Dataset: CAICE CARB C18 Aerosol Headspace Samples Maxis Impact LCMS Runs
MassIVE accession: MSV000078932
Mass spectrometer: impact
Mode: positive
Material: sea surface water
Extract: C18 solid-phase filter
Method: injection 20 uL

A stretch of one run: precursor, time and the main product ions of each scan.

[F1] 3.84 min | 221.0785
ProductMz	Abundance
219.062	46
210.125	36
207.072	70
206.061	40
205.051	55
204.064	45
198.993	48
195.075	75
194.069	43
193.058	45
180.064	46
177.038	69
169.078	70
167.058	100
164.083	68
160.073	44
140.048	56
137.085	52
134.875	38
130.005	48

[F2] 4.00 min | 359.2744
ProductMz	Abundance
359.273	8
357.157	5
343.233	7
342.258	7
332.408	6
285.117	9
277.845	8
257.961	5
256.953	7
245.104	8
236.101	10
229.165	4
228.215	8
227.281	10
227.239	9
227.211	29
226.961	8
226.248	5
216.965	9
214.809	12
211.199	10
210.189	37
209.201	12
184.062	10
183.108	8
163.069	8
158.084	6
134.083	29
133.074	100
132.951	8
132.072	9
98.977	10
90.023	8

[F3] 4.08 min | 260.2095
ProductMz	Abundance
243.178	5
243.141	4
231.147	4
229.129	5
177.125	5
173.135	7
158.998	7
153.079	10
146.094	5
145.071	7
134.153	7
134.106	14
134.077	12
133.076	100
132.979	5
132.068	6
128.141	6
128.136	8
104.995	6
99.977	11
98.975	10
93.061	8
88.042	6

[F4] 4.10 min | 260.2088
ProductMz	Abundance
248.118	4
243.209	5
134.081	17
133.077	100
128.147	10
126.965	5
123.080	5
101.059	4
98.974	10
95.079	5
92.051	6
71.081	5

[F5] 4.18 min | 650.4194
ProductMz	Abundance
623.024	30
622.028	100
540.072	5
540.006	13
477.992	4
476.006	9
442.333	5
410.933	5
377.113	4
333.961	5
330.847	4
229.120	4

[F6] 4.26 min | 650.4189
ProductMz	Abundance
626.339	6
623.026	25
622.125	5
622.031	100
621.868	5
621.615	5
604.271	6
540.017	16
528.682	5
507.917	5
502.964	5
498.879	5
498.034	6
489.018	5
488.909	5
477.982	8
471.894	5
445.920	5
416.008	7
413.974	6
394.059	6
393.964	7
365.895	5
335.009	5
282.996	7
262.988	5
254.987	5
253.940	5
247.045	6
227.944	5
217.089	5
183.954	6
148.106	6
147.101	6
128.955	8
104.997	6

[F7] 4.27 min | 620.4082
ProductMz	Abundance
558.016	48
541.005	12
540.007	100
478.997	5
477.989	38
475.992	19
457.991	8
455.991	24
415.971	14
414.959	7
413.977	11
395.968	8
394.973	8
393.971	32
391.974	10
373.956	13
353.956	7
351.960	12
349.959	10
331.957	29
329.959	7
311.946	8
309.955	9
290.928	14
289.938	9
274.931	6
269.936	7
267.943	8
250.921	6
248.920	5
247.931	6
245.933	9
229.916	6
226.979	6
226.932	5
125.990	8

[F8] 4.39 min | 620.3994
ProductMz	Abundance
559.024	7
558.014	36
542.025	6
541.007	16
540.006	100
478.986	9
477.988	23
475.994	21
455.987	22
435.979	5
416.958	8
415.973	16
413.977	11
411.987	6
393.972	20
391.983	6
373.970	8
371.978	7
353.956	8
352.944	7
351.958	13
334.932	6
333.945	9
331.956	9
311.953	6
291.943	6
289.943	8
287.949	7
285.956	6
274.934	5
268.925	7
267.954	7
248.980	8
227.962	5
162.962	5
157.093	7

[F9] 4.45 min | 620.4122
ProductMz	Abundance
559.014	8
558.021	37
541.009	18
540.005	100
496.004	6
478.986	7
477.988	25
475.996	19
457.980	9
455.988	17
416.957	7
415.971	22
414.946	7
413.976	20
411.988	7
395.960	15
393.974	20
373.961	12
354.940	9
353.957	11
352.953	7
351.962	12
349.966	6
331.955	12
329.952	9
311.945	15
309.947	7
292.924	7
291.941	14
290.925	10
289.950	13
287.949	6
270.992	6
247.935	6
228.971	7
167.937	7

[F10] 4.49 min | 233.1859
ProductMz	Abundance
231.186	10
218.162	23
217.816	9
217.159	100
203.143	16
202.143	10
201.127	10
192.170	10
189.160	10
189.130	11
184.127	11
177.133	10
175.109	29
170.116	11
164.109	9
162.101	10
161.135	12
161.098	34
160.131	15
159.121	16
159.080	10
155.066	12
147.123	9
146.107	12
145.106	10
145.068	11
144.094	10
142.987	13
142.080	11
135.117	11
119.088	11
109.098	14
107.047	10
86.887	14
82.078	10
81.117	12

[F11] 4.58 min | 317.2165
ProductMz	Abundance
302.883	8
300.316	10
300.219	13
299.214	100
298.679	4
298.105	6
297.244	7
284.151	6
277.745	7
273.253	9
272.225	8
271.218	29
268.977	4
266.063	7
256.960	5
255.187	7
244.159	7
243.191	5
215.161	9
204.187	7
192.035	10
187.186	6
187.112	6
187.058	7
159.106	9
157.111	8
150.068	10
148.130	11
146.191	4
145.077	7
132.069	29
129.962	5
87.002	7

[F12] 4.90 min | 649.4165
ProductMz	Abundance
623.020	15
622.025	100
606.978	12
587.809	11
558.007	13
540.073	15
540.016	19
531.833	14
522.751	12
493.939	11
478.822	12
478.783	15
454.769	15
442.839	12
439.002	12
416.004	11
413.979	13
413.271	13
374.877	15
371.980	12
337.890	12
321.877	11
312.981	12
303.212	14
286.921	12
264.958	13
184.975	13
177.115	14
162.120	14
149.110	18
147.099	12
140.098	15
133.084	17
125.987	13
107.964	14
103.074	11

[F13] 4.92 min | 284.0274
ProductMz	Abundance
253.063	12
252.050	17
251.090	20
251.052	72
240.115	20
224.911	15
214.099	14
211.885	17
205.160	16
203.914	29
168.019	17
167.976	22
167.029	23
166.974	20
165.979	83
156.949	16
152.018	16
151.013	23
150.025	47
149.095	20
149.018	100
148.067	18
138.972	19
133.080	22
123.867	22
122.011	17
118.894	18
118.050	50
118.028	15
117.046	32
112.092	20
105.046	15
72.094	19

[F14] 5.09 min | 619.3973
ProductMz	Abundance
608.228	5
592.437	5
592.374	6
561.399	6
558.021	39
541.006	9
540.138	6
540.005	100
519.987	7
477.990	28
475.992	32
457.984	6
455.987	24
416.955	10
415.966	9
396.948	9
395.969	6
393.974	25
391.971	9
370.964	6
354.944	9
352.955	7
351.963	6
337.890	6
334.924	8
333.956	11
332.956	8
331.953	11
304.967	6
289.947	10
287.959	7
252.924	5
248.912	8
246.924	7
243.938	7
191.964	5

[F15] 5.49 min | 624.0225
ProductMz	Abundance
622.029	100
540.007	15
477.991	7

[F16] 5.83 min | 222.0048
ProductMz	Abundance
199.996	5
198.991	13
177.059	5
167.036	5
159.094	6
151.034	7
150.026	8
149.023	100
121.028	20
104.881	6

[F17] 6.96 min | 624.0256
ProductMz	Abundance
622.029	100
540.006	12
477.991	4

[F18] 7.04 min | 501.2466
ProductMz	Abundance
499.003	31
498.435	26
494.350	27
492.601	43
452.842	26
423.812	31
416.321	40
403.263	26
371.884	44
369.262	37
356.981	29
336.179	26
319.837	33
294.017	40
280.960	64
278.993	40
278.897	28
275.979	27
269.000	34
266.888	34
254.978	39
253.887	46
228.988	42
223.098	34
223.067	100
201.079	45
188.967	44
186.999	41
185.000	28
184.881	29
172.981	36
159.071	38
128.951	36
118.041	37
107.047	36
104.993	39

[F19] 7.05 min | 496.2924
ProductMz	Abundance
462.781	12
368.167	9
367.154	23
331.202	9
330.992	10
325.135	12
307.133	15
306.915	9
292.988	9
286.934	17
274.977	9
266.982	10
264.958	9
231.898	11
220.184	22
219.178	24
219.103	15
216.951	10
203.096	11
202.092	20
201.087	95
186.993	18
184.895	9
177.085	9
164.117	9
163.109	9
160.078	24
159.076	100
149.056	12
147.118	10
147.077	10
141.064	61
113.071	15
109.141	9
100.921	12
70.972	10

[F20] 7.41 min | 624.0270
ProductMz	Abundance
622.028	100
558.020	7
540.010	10
477.995	4
475.995	4
415.968	4

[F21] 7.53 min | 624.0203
ProductMz	Abundance
622.028	100
558.020	8
540.003	18
477.989	6
475.992	8
455.987	5
393.972	5
228.982	5

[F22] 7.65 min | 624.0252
ProductMz	Abundance
622.030	100
558.018	6
541.015	6
540.011	10
477.987	5
475.996	9
455.991	4

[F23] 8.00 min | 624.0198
ProductMz	Abundance
622.163	6
622.027	100
558.009	5
540.007	16
455.992	4
393.977	5
331.946	4
248.981	4
228.985	8
186.999	4

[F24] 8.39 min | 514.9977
ProductMz	Abundance
432.204	9
408.109	10
388.855	9
369.886	10
367.187	11
365.797	13
357.144	10
348.888	10
345.219	10
333.094	9
313.383	9
311.801	9
280.956	10
274.109	11
270.925	10
270.003	13
269.001	41
266.950	11
266.888	11
265.960	12
247.214	12
247.005	19
228.988	21
203.066	10
201.017	13
191.026	10
188.009	12
186.995	100
184.887	15
148.969	9
128.940	12
105.996	13
105.014	13
104.991	51
99.029	14
93.935	9

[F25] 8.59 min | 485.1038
ProductMz	Abundance
482.817	41
375.090	47
360.084	33
360.050	38
357.072	35
340.873	41
302.106	39
302.060	35
301.064	72
287.052	35
285.001	34
284.057	40
283.301	33
283.052	75
282.054	100
281.043	41
266.895	36
265.030	61
262.991	36
262.869	39
260.886	36
254.986	42
229.048	57
227.072	35
227.041	59
226.053	36
223.065	80
209.028	63
208.034	48
207.034	95
202.905	36
193.897	46
188.009	38
187.002	40
184.887	63
104.992	43

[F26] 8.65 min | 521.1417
ProductMz	Abundance
519.288	8
519.256	15
504.384	10
487.310	13
447.286	8
439.148	12
418.812	13
389.926	12
383.867	13
378.784	9
376.983	10
372.157	8
371.170	9
359.166	14
358.138	17
357.149	100
350.890	9
346.780	10
331.278	7
328.937	8
315.153	10
303.850	8
268.991	7
264.955	11
255.232	9
252.877	12
225.063	12
214.982	8
213.925	15
201.099	10
186.993	11
184.992	13
184.889	10
180.965	13
162.070	9
121.103	10

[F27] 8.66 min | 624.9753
ProductMz	Abundance
623.032	22
622.029	100
560.006	6
558.042	6
558.012	7
547.070	6
540.006	12
535.076	6
495.988	7
477.001	7
456.990	7
455.976	8
415.963	7
400.281	7
389.941	6
373.970	6
357.153	9
351.968	7
350.195	6
319.261	6
307.323	6
269.936	9
268.995	6
267.948	7
240.970	8
228.984	15
227.204	6
211.999	7
208.966	9
186.993	6
184.887	13
177.117	8
164.209	7
145.999	7
132.991	8
130.003	7

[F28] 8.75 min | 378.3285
ProductMz	Abundance
378.333	100
376.010	5
332.339	6
330.226	8
323.170	7
310.850	6
298.882	6
290.244	7
273.165	6
259.199	11
244.175	6
229.120	6
224.178	7
214.999	10
198.871	6
186.998	6
175.038	6
158.060	9
151.098	12
135.113	7
129.991	11
128.958	8
104.997	8

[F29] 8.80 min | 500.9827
ProductMz	Abundance
421.240	7
399.283	8
364.330	7
359.258	8
356.973	6
348.908	8
340.861	5
337.098	9
334.281	8
329.922	12
324.229	8
320.979	8
299.305	9
294.675	4
293.311	7
269.000	25
266.891	10
254.979	17
249.948	11
245.080	7
241.908	6
239.010	6
209.118	6
205.094	7
188.006	7
187.025	9
186.996	100
185.890	7
184.987	11
184.889	21
172.978	6
164.925	8
104.991	43
75.985	6
75.973	13

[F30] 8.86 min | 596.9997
ProductMz	Abundance
595.428	7
595.287	7
415.064	6
411.128	9
387.785	8
373.889	10
352.013	6
348.885	7
346.898	7
340.363	8
319.186	8
310.341	9
310.307	13
307.888	7
296.296	10
293.994	6
280.945	9
270.954	7
270.007	8
268.999	28
266.896	20
266.125	8
262.975	7
255.237	17
254.981	6
242.853	6
240.976	7
229.982	7
187.995	6
186.997	100
185.883	7
184.997	9
184.886	9
144.073	8
104.991	14
64.091	8
